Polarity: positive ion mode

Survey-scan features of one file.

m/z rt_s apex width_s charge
143.996 427 6.0e3 2 -
235.206 427 4.6e3 3 -
69.994 427 3.8e3 30 -
84.960 427 1.2e4 9 -
385.291 427 6.7e3 3 -
724.530 427 4.9e3 4 -
280.263 427 4.5e3 3 -
441.297 428 1.5e4 3 1
214.917 428 8.9e3 8 -
297.239 428 6.3e3 4 1
490.328 428 5.9e3 3 -
530.321 428 1.6e4 3 1
273.646 428 8.2e3 3 2
339.289 428 6.6e3 8 1
367.320 428 6.3e3 4 1
475.281 428 6.0e3 7 -
503.243 428 4.4e3 3 -
128.019 428 4.0e3 9 -
167.012 428 6.0e3 8 -
550.627 429 1.5e4 2 -
634.339 429 7.8e3 3 1
573.367 429 1.5e4 4 1
398.761 429 3.9e3 9 -
134.117 430 4.8e3 9 -
425.214 430 7.3e3 4 -
406.266 430 5.1e3 3 -
337.103 430 3.8e3 9 -
437.195 430 3.8e3 5 -
488.357 430 2.1e4 6 -
371.264 430 1.3e4 8 2
706.527 430 6.1e3 4 1
399.770 430 5.8e3 7 1
125.084 431 8.0e3 3 -
143.958 431 6.6e3 23 -
225.911 431 8.7e3 9 1
472.365 431 3.8e3 2 -
427.302 431 4.2e3 3 -
409.166 432 5.4e3 3 -
359.151 432 2.3e4 3 1
325.202 432 1.4e4 3 1
357.146 432 6.6e3 4 -
285.221 433 2.9e4 3 1
347.194 433 7.9e3 3 1
422.727 433 7.1e3 3 -
790.555 433 3.8e3 9 1
808.581 433 3.0e4 5 1
546.351 433 2.6e4 4 -
832.580 433 1.0e4 6 1
754.534 433 9.7e3 5 1
267.210 433 8.6e3 3 -
567.271 433 8.1e3 5 -
388.391 433 6.1e3 3 1
604.201 433 4.2e3 5 -
766.569 433 4.0e3 6 1
300.289 433 1.4e4 3 1
807.570 433 7.2e3 5 -
867.538 433 6.9e3 5 1
804.549 433 6.4e3 6 1
865.525 433 5.5e3 5 -
254.158 433 4.0e3 2 -
603.925 433 3.7e3 5 2
448.318 433 2.8e4 3 -
502.260 433 1.2e4 4 -
265.166 433 1.1e4 2 1
261.643 433 9.8e3 3 2
478.326 433 8.4e3 21 -
244.654 433 7.5e3 4 2
987.571 433 7.4e3 3 1
705.578 433 7.3e3 16 -
450.330 433 7.0e3 3 1
506.295 433 6.0e3 1 -
513.267 433 6.0e3 3 2
751.394 433 5.7e3 3 -
926.553 433 5.4e3 3 1
736.935 433 4.2e3 2 1
487.296 433 3.9e3 3 -
488.538 434 3.1e4 3 -
969.596 434 3.0e4 3 1
312.327 434 2.9e4 3 1
468.000 434 2.0e4 2 -
484.250 434 1.8e4 4 -
477.313 434 1.7e4 2 2
392.291 434 1.7e4 3 1
931.647 434 1.6e4 3 1
466.942 434 1.4e4 2 -
469.116 434 1.2e4 2 -
261.646 434 9.7e3 3 2
953.622 434 8.5e3 3 1
471.832 434 7.7e3 3 -
423.285 434 7.4e3 3 -
932.645 434 6.7e3 2 -
975.606 434 6.5e3 3 -
513.261 434 5.8e3 3 2
504.778 434 5.5e3 3 1
741.530 434 5.1e3 5 -
716.595 434 4.8e3 2 -
762.602 434 4.6e3 4 -
991.577 434 4.5e3 3 1
261.130 434 4.5e3 3 -
788.620 434 4.3e3 14 -
479.246 434 4.0e3 4 -
563.278 434 3.9e3 4 -
282.140 434 8.0e3 3 -
244.651 434 7.6e3 4 2
470.677 434 7.4e3 2 -
463.260 434 6.9e3 4 -
283.137 434 6.2e3 5 -
271.616 434 4.5e3 4 -
262.630 434 3.7e3 2 -
534.303 434 9.5e3 4 1
547.349 434 4.7e3 3 -
274.171 435 6.1e3 4 -
508.607 435 5.4e3 2 -
666.472 435 4.4e3 5 -
507.333 435 6.4e3 2 2
473.299 435 6.1e3 3 -
573.368 435 6.0e3 3 -
379.283 435 5.9e3 3 -
733.400 435 5.6e3 3 1
510.622 435 4.9e3 2 -
767.407 435 3.9e3 3 1
274.673 435 1.5e4 3 -
564.263 435 9.3e3 9 1
354.289 435 4.7e3 8 -
401.265 436 4.2e3 3 -
485.112 436 2.0e4 3 1
482.421 436 1.8e4 3 1
445.121 436 5.2e3 3 -
104.106 436 2.4e4 4 -
341.305 436 1.6e4 11 1
282.635 436 1.1e4 5 -
496.340 436 8.0e3 4 1
560.370 436 7.8e3 4 1
549.298 436 5.9e3 12 -
282.277 436 4.5e3 3 -
317.179 437 2.0e4 3 1
538.386 437 1.5e4 4 1
548.295 437 2.6e4 10 -
385.293 438 5.4e3 3 1
301.200 438 4.3e3 3 -
751.411 438 1.3e4 3 1
598.383 438 5.1e3 3 1
514.328 439 1.9e4 3 -
494.351 439 8.3e3 3 1
265.650 439 6.3e3 3 2
337.105 439 3.9e3 2 -
371.268 439 1.5e4 28 1
340.393 439 4.8e3 4 -
439.229 439 5.9e3 4 1
472.358 439 4.2e3 5 1
167.986 439 3.6e3 63 -
263.234 440 8.0e3 4 -
534.387 440 7.0e3 4 1
355.284 440 4.8e3 9 -
709.486 440 3.7e3 5 1
377.264 440 6.1e3 3 1
337.273 440 6.0e3 3 -
558.387 440 3.9e3 3 -
536.407 440 1.8e4 3 -
263.237 440 6.9e3 2 -
229.142 440 5.6e3 5 -
335.150 441 1.4e4 3 1
343.791 441 5.3e3 4 -
243.210 441 5.0e3 3 -
261.219 441 8.1e3 2 1
407.271 441 4.6e3 3 -
398.300 441 6.2e3 3 -
229.139 441 5.6e3 3 -
407.278 441 4.4e3 3 -
376.321 441 3.8e3 3 -
99.513 442 1.0e4 30 -
326.305 442 2.1e4 3 1
371.766 442 5.6e3 28 -
348.288 442 5.3e3 3 -
311.254 442 4.0e3 6 -
327.308 442 4.0e3 3 -
754.526 442 3.7e3 3 -
186.981 443 4.1e3 12 -
538.339 443 3.8e3 3 -
709.488 443 3.6e3 2 -
361.234 443 1.5e4 18 -
399.768 443 5.4e3 27 -
337.104 443 4.2e3 2 -
217.104 444 7.6e3 12 -
752.523 444 3.6e3 2 -
305.247 444 4.9e3 3 -
362.237 444 3.6e3 11 -
496.340 444 9.7e3 3 1
751.392 444 7.3e3 2 1
472.364 444 4.7e3 13 1
100.510 444 4.6e3 30 -
359.238 444 4.0e3 10 -
184.985 445 9.0e3 12 -
125.084 445 9.8e3 28 -
428.335 445 6.2e3 14 -
166.104 445 3.9e3 28 -
514.327 445 1.1e4 4 -
709.489 445 4.0e3 4 -
308.188 446 5.0e3 2 -
730.527 446 4.5e3 7 1
493.325 446 2.3e4 3 -
133.063 446 4.5e3 64 -
279.096 446 1.8e4 3 -
435.181 447 9.0e3 5 1
450.293 447 5.9e3 12 -
560.371 447 1.8e4 3 1
811.602 447 7.8e3 8 -
283.206 447 7.7e3 3 -
382.164 447 6.4e3 4 -
117.068 447 4.6e3 3 -
754.534 448 2.9e4 3 1
383.166 448 2.0e4 3 1
804.550 448 1.7e4 3 1
717.415 448 1.6e4 3 1
735.390 448 1.3e4 3 1
269.227 448 1.3e4 3 1
723.433 448 1.3e4 2 -
215.179 448 1.3e4 3 -
833.582 448 1.2e4 3 1
247.170 448 1.1e4 2 -
766.570 448 1.1e4 3 1
389.176 448 1.1e4 4 -
128.062 448 1.1e4 3 -
115.053 448 9.9e3 3 -
245.154 448 9.5e3 3 -
540.343 448 9.3e3 3 1
273.183 448 8.6e3 3 -
175.148 448 8.1e3 3 -
287.201 448 8.1e3 3 -
558.388 448 7.9e3 2 1
536.408 448 7.3e3 4 -
131.086 448 6.8e3 3 -
233.152 448 6.7e3 3 -
185.115 448 6.6e3 29 -
666.480 448 6.2e3 4 1
219.138 448 6.1e3 3 -
830.561 448 5.8e3 3 1
201.163 448 5.6e3 2 -
129.069 448 5.6e3 3 -
145.101 448 5.5e3 3 -
828.549 448 5.4e3 3 1
161.133 448 5.4e3 3 -
163.148 448 5.2e3 3 -
794.568 448 5.2e3 2 -
816.584 448 4.9e3 3 1
850.546 448 4.9e3 2 -
205.120 448 4.7e3 3 -
728.522 448 4.7e3 3 -
241.159 448 4.4e3 3 -
848.541 448 4.3e3 3 -
165.070 448 4.3e3 3 -
187.110 448 4.3e3 3 -
424.171 448 4.2e3 4 -
203.179 448 4.1e3 3 -
159.116 448 4.1e3 3 -
725.830 448 3.9e3 2 -
169.100 448 3.9e3 3 -
119.083 448 3.8e3 3 -
189.164 448 3.7e3 1 -
273.186 448 7.6e3 3 -
207.136 448 7.0e3 3 -
467.119 448 5.8e3 4 1
742.535 448 4.3e3 4 -
227.143 448 4.2e3 3 -
241.156 448 4.2e3 3 -
802.519 448 4.2e3 3 1
778.532 448 4.0e3 3 -
480.345 448 2.5e4 4 1
584.405 448 1.1e4 3 1
502.328 448 5.1e3 4 -
452.170 448 4.3e3 3 -
453.159 449 3.9e3 5 -
562.424 449 2.4e4 3 1
679.418 449 5.7e3 3 -
199.187 450 8.0e3 34 -
217.104 450 6.4e3 6 -
142.979 450 4.8e3 2 -
143.959 450 4.5e3 6 -
428.332 450 4.2e3 8 -
383.277 450 4.1e3 6 -
241.883 450 7.2e3 1 -
77.038 450 3.9e3 1 -
256.263 451 2.0e4 4 -
149.081 451 4.8e3 17 -
229.142 451 5.4e3 6 -
182.962 452 4.3e3 64 -
218.151 452 4.0e3 8 -
370.276 452 3.1e4 8 -
756.550 452 6.2e3 3 -
441.203 452 5.2e3 2 1
255.232 452 3.0e4 3 -
334.204 452 2.1e4 3 1
318.227 452 1.7e4 3 1
293.177 452 1.6e4 3 -
299.195 452 1.0e4 2 -
378.296 452 8.2e3 8 1
149.132 452 6.3e3 3 -
350.179 452 6.0e3 2 -
354.286 452 5.7e3 14 -
336.239 452 4.3e3 3 -
798.533 452 3.9e3 3 -
309.144 453 5.7e3 3 -
793.539 453 5.0e3 2 -
655.342 453 4.5e3 2 -
713.438 453 4.2e3 3 -
307.128 453 3.1e4 2 -
368.196 453 7.9e3 3 2
735.675 453 6.6e3 2 -
308.137 453 4.9e3 2 -
720.042 454 2.5e4 2 1
455.180 454 6.7e3 3 1
377.183 454 5.5e3 3 2
159.077 454 4.6e3 2 -
804.397 454 4.5e3 3 1
510.448 454 6.7e3 4 1
669.415 455 2.2e4 4 1
577.519 455 1.3e4 4 -
743.417 455 7.0e3 3 1
354.294 455 5.7e3 2 -
263.198 455 5.6e3 3 -
383.279 455 3.7e3 3 -
733.380 455 2.3e4 3 1
687.388 455 2.2e4 4 1
675.432 455 2.1e4 3 1
627.533 455 1.9e4 4 1
245.224 455 1.8e4 3 -
128.061 455 1.7e4 3 -
828.548 455 1.4e4 4 1
185.129 455 1.3e4 3 -
171.116 455 1.3e4 3 -
191.178 455 1.1e4 3 -
121.100 455 1.1e4 3 -
343.787 455 1.0e4 40 -
633.519 455 9.7e3 3 1
835.662 455 9.7e3 4 -
189.125 455 9.6e3 3 -
755.372 455 9.5e3 3 1
105.069 455 8.7e3 3 -
129.069 455 8.7e3 3 -
163.148 455 7.8e3 5 -
717.683 455 7.2e3 2 -
358.166 455 6.9e3 4 -
173.132 455 6.6e3 3 -
213.163 455 6.4e3 3 -
187.147 455 6.2e3 3 -
706.533 455 5.8e3 10 -
599.501 455 5.7e3 4 -
218.157 455 5.1e3 2 -
205.195 455 5.0e3 3 -
614.447 455 5.0e3 3 -
159.115 455 4.9e3 2 -
181.120 455 4.8e3 3 -
143.085 455 4.8e3 3 -
153.089 455 4.4e3 3 -
260.205 455 4.2e3 3 -
789.622 455 4.0e3 10 -
443.119 455 4.0e3 4 -
308.262 455 3.7e3 2 -
849.541 455 3.7e3 6 -
414.271 455 3.7e3 6 -
400.171 455 3.6e3 3 -
359.166 455 2.8e4 4 -
259.206 455 2.2e4 2 -
605.548 455 1.9e4 4 1
217.158 455 1.8e4 3 -
203.180 455 1.8e4 3 -
245.227 455 1.7e4 4 1
417.199 455 1.5e4 4 1
115.053 455 1.5e4 3 -
223.170 455 1.5e4 3 -
131.085 455 1.4e4 3 -
830.562 455 1.4e4 4 1
249.185 455 1.3e4 3 -
177.163 455 1.3e4 3 -
209.153 455 1.2e4 3 -
778.534 455 1.2e4 3 1
802.534 455 1.1e4 3 -
135.117 455 1.1e4 3 -
816.586 455 1.1e4 3 1
609.486 455 1.0e4 2 -
199.147 455 9.8e3 1 -
346.271 455 9.0e3 3 -
854.563 455 9.0e3 4 1
175.146 455 8.5e3 3 -
91.054 455 8.3e3 3 -
151.148 455 8.2e3 3 -
764.547 455 8.1e3 4 -
193.121 455 8.1e3 3 -
485.184 455 8.1e3 4 -
145.100 455 7.9e3 3 -
307.666 455 7.8e3 2 -
117.069 455 7.7e3 3 -
119.084 455 7.7e3 3 -
147.116 455 7.6e3 3 -
167.106 455 7.5e3 3 -
271.282 455 7.3e3 3 -
149.095 455 7.1e3 2 -
133.100 455 7.0e3 3 -
137.132 455 6.9e3 3 -
546.353 455 6.4e3 4 -
